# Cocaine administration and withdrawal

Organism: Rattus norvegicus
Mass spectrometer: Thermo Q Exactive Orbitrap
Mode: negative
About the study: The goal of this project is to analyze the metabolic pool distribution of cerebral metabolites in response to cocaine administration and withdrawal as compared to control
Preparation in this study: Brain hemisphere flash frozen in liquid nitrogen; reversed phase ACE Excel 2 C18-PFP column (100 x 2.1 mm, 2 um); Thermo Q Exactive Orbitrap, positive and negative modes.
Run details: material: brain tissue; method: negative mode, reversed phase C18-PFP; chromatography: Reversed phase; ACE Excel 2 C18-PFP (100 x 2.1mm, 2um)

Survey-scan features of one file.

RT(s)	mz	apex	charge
130	692.1	9.8e3	-
130	810.7	8.5e3	-
130	754.4	6.8e3	-
130	748.5	6.0e3	-
130	922.6	6.0e3	-
130	563.1	1.9e4	-
130	727.0	1.9e4	1
130	201.2	1.4e4	-
130	657.9	1.3e4	1
130	811.5	1.1e4	-
130	952.0	1.0e4	1
130	795.0	9.4e3	-
130	608.3	9.3e3	-
130	603.3	8.5e3	-
130	597.4	7.4e3	-
130	344.3	7.2e3	-
130	474.2	6.4e3	-
130	278.2	6.3e3	-
130	729.2	6.1e3	-
130	627.1	6.0e3	-
131	859.3	2.8e4	1
131	254.1	2.0e4	-
131	275.1	1.5e4	-
131	686.3	1.5e4	1
131	572.3	1.4e4	-
131	588.1	1.4e4	1
131	587.4	1.3e4	-
131	522.2	1.0e4	-
131	596.3	1.0e4	-
131	664.2	9.5e3	-
131	668.1	9.3e3	-
131	455.3	9.2e3	-
131	350.3	9.0e3	-
131	314.1	8.8e3	-
131	473.1	7.4e3	-
131	669.2	6.9e3	-
131	276.2	6.8e3	-
131	302.2	6.6e3	-
131	522.9	6.4e3	-
131	827.2	6.2e3	1
